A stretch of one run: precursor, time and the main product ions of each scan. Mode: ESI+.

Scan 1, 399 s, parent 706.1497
strong (>30%): 365.136
medium (5-30%): 706.148 366.139
weak (<5%): 189.003 137.104 409.267 703.509 233.174 108.083 299.119 703.992 704.529 311.156 224.162 563.383 689.560 243.118 550.385 295.086 299.156 317.186 155.077 342.216 176.171 357.203 594.491

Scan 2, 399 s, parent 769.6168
strong (>30%): 769.613 767.600
medium (5-30%): 175.129 117.088 765.591 115.074 215.142 459.327 765.532 279.196
weak (<5%): 108.080 284.268 765.862 766.635 360.259 699.222 412.314 483.351 411.362 563.787 745.477 611.358 625.497 264.184 623.033 717.480 166.129 186.117 679.769 234.832 763.740 367.260 453.337 742.399 177.115 240.237

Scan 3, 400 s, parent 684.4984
strong (>30%): 117.087 175.131 366.140 166.124 337.106 365.133
medium (5-30%): 108.081 233.176 367.145 681.561 115.072 101.091 99.074 173.112 137.103 425.322 234.177 541.390 87.038 146.111 176.134 158.120 255.198 682.568 307.261 338.111 483.356 339.111 109.087 262.191 159.137 594.400 681.330 79.057 237.118 663.486

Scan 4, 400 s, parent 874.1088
strong (>30%): 874.102
medium (5-30%): 872.589 871.132 871.641 215.160 367.256 870.644 422.322 408.268 621.413 186.122
weak (<5%): 872.081 583.385 584.406 863.636 237.006 777.470 870.598 217.179 794.548 800.476 295.077 776.350 338.166 796.543 440.787 475.301 161.985 345.805 446.273 791.493 191.130 217.102 679.418 302.205 496.825

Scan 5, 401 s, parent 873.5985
strong (>30%): 873.598
medium (5-30%): 871.623 871.136 870.605 869.626
weak (<5%): 561.489 621.426 871.682 679.463 505.357 563.382 771.441 870.678 187.154 99.080 312.736 495.319 568.007 187.121 458.823 271.066 649.428 869.737 866.709 133.083 175.129 378.712 410.269 708.953 853.940 728.472 572.148 655.351 703.873 863.116 334.726

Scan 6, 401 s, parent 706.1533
strong (>30%): 365.136 706.146
medium (5-30%): 366.142
weak (<5%): 175.135 233.173 232.106 671.591 101.091 115.069 467.312 512.681 703.537 159.136 306.207 703.444 389.254 277.824 175.088 621.440 367.145 378.283 418.306 612.395 363.230 207.041 245.099 267.174 98.101 157.116 337.115 660.102 117.065 117.090 418.245 679.450

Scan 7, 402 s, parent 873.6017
strong (>30%): 873.596
medium (5-30%): 871.117 871.638
weak (<5%): 215.145 619.413 870.108 870.651 302.208 81.029 869.665 735.492 158.123 679.451 200.117 846.112 214.161 371.112 206.136 621.430 157.082 271.204 332.231 333.200 737.489 519.848 258.889 869.577 228.108 411.122 481.455 537.516 612.408 235.182 311.263 713.771 217.096

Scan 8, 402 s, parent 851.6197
strong (>30%): 117.087 233.173 137.103 262.192 204.152 291.219 175.130 115.074
medium (5-30%): 251.180 108.082 367.269 101.093 847.605 541.395 166.126 349.258 657.475 159.137 99.076 195.149 300.216 158.128 425.312 483.349 231.155 133.092 157.119 319.077 535.449 466.825 173.117 225.170 273.704 835.589 322.223 628.492

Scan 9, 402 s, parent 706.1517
strong (>30%): 365.136 706.146 366.144
medium (5-30%): 367.144 117.088 233.170 175.130 703.454 699.150 291.212 267.174 467.310
weak (<5%): 193.771 612.428 215.148 679.462 702.516 195.150 305.869 255.157 380.237 122.104 166.115 400.233 323.895 347.130 472.270 83.079 133.087 410.264 509.455 524.846 155.076 309.203 467.805 344.900

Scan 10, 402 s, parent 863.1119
strong (>30%): 186.121 244.166 447.293 389.258 157.103 679.455 563.376 233.173 302.210 505.338 117.086 215.145 621.422 387.236 859.072 737.502 273.186 175.127
medium (5-30%): 313.199 331.219 360.751 503.324 795.549 859.580 861.578 858.576 264.176 303.212 735.489 115.072 860.082 214.135 299.733 680.472 331.726 166.126

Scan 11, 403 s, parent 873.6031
strong (>30%): 873.603
medium (5-30%): 871.127 871.630
weak (<5%): 870.612 563.371 206.138 679.445 313.200 233.173 244.165 380.419 561.354 101.087 621.414 496.320 871.830 215.161 850.187 145.066 337.099 428.490 737.509 286.860 178.125 465.185 836.581 852.497 99.074 870.674 177.108 251.051 281.692 545.133 589.306 187.106 293.708

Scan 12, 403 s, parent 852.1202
strong (>30%): 233.174 175.135 291.213 262.196 157.123 117.087 115.071 108.082
medium (5-30%): 349.260 137.103 99.078 483.353 204.152 425.309 133.083 231.154 599.432 224.172 347.240 159.136 387.283 101.091 271.208 118.093 166.124 367.268 320.747 87.039 438.272 320.251 273.203 263.195 331.260 234.186 176.133 217.149

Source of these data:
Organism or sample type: Homo sapiens
Mass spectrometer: maXis
Clinical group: healthy
Material: skin
Dataset: DrugMetabolism
